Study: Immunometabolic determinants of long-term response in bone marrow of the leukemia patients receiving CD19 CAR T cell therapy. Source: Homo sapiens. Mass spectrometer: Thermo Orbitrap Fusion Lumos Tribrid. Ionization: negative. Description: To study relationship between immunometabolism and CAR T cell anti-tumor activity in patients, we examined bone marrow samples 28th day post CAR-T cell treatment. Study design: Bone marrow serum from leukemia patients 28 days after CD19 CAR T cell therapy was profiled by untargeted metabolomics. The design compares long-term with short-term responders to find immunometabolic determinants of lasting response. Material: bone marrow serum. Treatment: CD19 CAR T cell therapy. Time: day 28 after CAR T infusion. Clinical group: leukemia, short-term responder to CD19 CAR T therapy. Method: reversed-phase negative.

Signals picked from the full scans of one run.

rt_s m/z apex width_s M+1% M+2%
773 538.997 9.4e5 26 - -
773 557.006 9.0e5 17 - -
773 669.018 9.0e5 7 - -
773 535.002 8.9e5 26 - -
773 639.029 8.8e5 13 - -
773 667.023 8.7e5 20 - -
773 194.988 8.1e5 68 - -
773 508.987 8.1e5 11 - -
773 595.002 8.0e5 20 - -
773 599.016 6.5e5 24 - -
773 727.023 6.4e5 10 - -
773 412.987 6.3e5 46 - -
773 707.016 5.9e5 13 - -
773 521.025 5.9e5 43 - -
773 533.025 5.9e5 27 - -
773 584.999 5.6e5 10 - -
773 563.035 5.6e5 30 - -
773 609.000 5.4e5 7 - -
773 598.997 5.2e5 24 - -
773 397.030 4.1e5 6 - -
773 773.046 4.1e5 5 - -
773 747.043 3.9e5 4 - -
773 569.005 3.8e5 7 - -
773 617.026 9.3e5 26 - -
773 743.032 5.3e5 10 - -
774 549.000 1.3e6 24 - -
774 637.012 1.3e6 10 - -
774 512.999 1.2e6 27 - -
774 130.993 1.2e6 50 - -
774 559.003 1.2e6 17 - -
774 545.006 1.1e6 30 - -
774 613.014 1.1e6 11 - -
774 677.027 1.0e6 8 - -
774 540.993 1.0e6 13 - -
774 645.020 9.9e5 18 - -
774 649.032 9.5e5 18 - -
774 528.993 9.3e5 27 - -
774 526.997 8.7e5 26 - -
774 593.007 8.6e5 26 - -
774 573.020 8.6e5 30 - -
774 657.020 8.4e5 9 - -
774 621.000 8.4e5 5 - -
774 665.007 8.3e5 11 - -
774 567.009 8.3e5 25 - -
774 547.003 7.9e5 24 - -
774 591.010 7.8e5 27 - -
774 530.990 7.7e5 23 - -
774 643.004 7.7e5 15 - -
774 623.017 7.6e5 9 - -
774 705.021 7.2e5 8 - -
774 663.011 7.1e5 11 - -
774 496.987 6.6e5 27 - -
774 568.986 6.6e5 11 - -
774 631.023 6.3e5 5 - -
774 695.017 6.3e5 17 - -
774 228.990 6.1e5 50 - -
774 593.026 5.7e5 17 - -
774 330.983 5.3e5 4 - -
774 200.998 5.1e5 13 - -
774 769.035 5.1e5 6 - -
774 621.020 4.9e5 5 - -
774 872.561 4.8e5 4 - -
774 611.015 4.7e5 9 - -
774 588.994 4.3e5 11 - -
774 765.023 4.2e5 4 - -
774 235.000 4.0e5 5 - -
774 232.984 4.0e5 5 - -
775 595.023 1.3e6 26 - -
775 226.995 1.1e6 111 - -
775 560.999 1.1e6 24 - -
775 870.548 7.9e5 6 63 -
775 633.000 7.8e5 10 - -
775 311.169 7.8e5 17 - -
775 697.012 7.2e5 7 - -
775 685.013 7.2e5 15 - -
775 665.042 7.1e5 21 - -
775 192.989 7.0e5 59 - -
775 579.009 6.9e5 22 - -
775 368.979 6.8e5 7 - -
775 687.033 6.7e5 8 - -
775 659.037 6.6e5 28 - -
775 600.993 6.3e5 10 - -
775 576.994 5.7e5 7 - -
775 759.030 5.6e5 3 - -
775 504.993 5.6e5 30 - -
775 552.993 5.5e5 14 - -
775 542.990 5.2e5 22 - -
775 180.973 5.1e5 6 - -
775 369.174 5.0e5 4 - -
775 233.004 4.8e5 37 - -
775 544.988 4.8e5 5 - -
775 379.020 4.5e5 8 - -
775 316.948 1.1e6 6 - -
775 631.004 8.0e5 12 - -
775 384.935 6.7e5 4 - -
775 856.605 5.8e5 6 - -
775 452.923 5.3e5 4 - -
776 231.932 5.2e5 33 - -
777 476.835 1.1e6 2 - -
777 260.916 9.3e5 2 - -
777 329.902 5.3e5 2 - -
777 136.895 4.2e5 4 - -
777 262.912 3.9e5 2 - -
778 410.843 1.2e6 10 - -
778 556.778 1.1e6 4 - -
778 390.842 8.9e5 5 - -
778 477.833 8.7e5 2 - -
778 330.831 6.4e5 2 - -
778 627.760 6.0e5 9 - -
778 625.764 5.1e5 2 - -
778 133.924 4.5e5 10 - -
778 412.840 3.5e5 4 - -
778 331.829 1.0e6 11 - -
778 333.825 7.2e5 11 - -
779 708.701 8.4e5 7 58 42
779 250.864 4.8e5 7 - -
779 784.651 4.0e5 3 - -
779 479.760 3.6e5 7 - -
779 853.637 3.4e5 4 - -
779 150.916 3.3e5 9 - -
779 681.704 2.7e5 7 - -
779 421.227 2.3e5 9 - -
779 612.718 2.3e5 6 - -
779 776.689 2.2e5 7 - -
779 677.712 2.2e5 3 - -
779 779.614 1.9e5 3 - -
779 299.863 1.2e6 8 - -
779 409.845 1.1e6 10 - -
779 296.870 1.1e6 8 - -
779 483.775 1.1e6 8 - -
779 706.705 9.3e5 7 - -
779 707.703 9.3e5 7 - -
779 936.575 8.5e5 5 - -
779 150.934 7.8e5 10 - -
779 484.774 7.6e5 8 - -
779 557.776 7.0e5 7 - -
779 705.707 6.8e5 6 - -
779 855.634 6.3e5 4 78 76
779 935.577 5.1e5 5 - -
779 854.636 5.0e5 6 - -
779 252.860 5.0e5 8 - -
779 481.756 4.7e5 8 - -
779 632.705 4.6e5 7 - -
779 788.145 4.3e5 4 77 55
779 206.874 3.8e5 7 - -
779 745.619 3.7e5 6 - -
779 679.707 3.7e5 8 - -
779 711.650 3.6e5 5 - -
779 678.709 3.6e5 7 - -
779 196.922 3.4e5 8 - -
779 629.687 3.4e5 6 - -
779 482.754 3.4e5 8 - -
779 486.770 3.2e5 8 - -
779 680.705 3.1e5 7 - -
779 630.685 2.9e5 6 - -
779 744.622 2.9e5 5 - -
779 787.146 2.9e5 4 - -
779 486.790 2.8e5 9 - -
779 628.689 2.6e5 5 - -
779 300.862 2.6e5 8 - -
779 666.673 2.6e5 9 65 -
779 563.748 2.6e5 11 - -
779 860.578 2.5e5 4 - -
779 699.682 2.5e5 4 - -
779 1005.560 2.5e5 4 77 -
779 712.686 2.4e5 4 84 -
779 828.635 2.4e5 6 - -
779 783.630 2.4e5 5 - -
779 861.617 2.2e5 3 146 -
779 610.722 2.0e5 4 - -
779 700.681 2.0e5 4 - -
779 758.653 1.9e5 2 - -
779 778.616 1.9e5 3 - -
779 595.698 1.8e5 4 - -
780 713.646 1.2e6 6 - -
780 251.862 8.6e5 9 - -
780 563.718 8.3e5 7 - -
780 346.850 8.3e5 7 - -
780 937.573 8.2e5 5 77 65
780 712.648 7.8e5 6 - -
780 716.640 7.5e5 5 59 35
780 863.572 6.2e5 5 83 67
780 862.574 5.8e5 6 - -
780 347.850 5.6e5 8 - -
780 313.863 4.7e5 8 - -
780 861.576 4.5e5 5 - -
780 411.841 4.4e5 10 - -
780 208.870 4.0e5 7 - -
780 746.616 3.9e5 6 72 62
780 253.858 3.6e5 8 - -
780 934.577 3.5e5 4 - -
780 207.872 3.5e5 8 - -
780 775.145 3.1e5 3 - -
780 848.612 2.9e5 4 83 60
780 760.649 2.8e5 5 - -
780 774.148 2.7e5 4 - -
780 106.927 2.4e5 8 - -
780 1086.503 2.4e5 3 - -
780 826.640 2.2e5 6 - -
780 763.644 2.2e5 4 - -
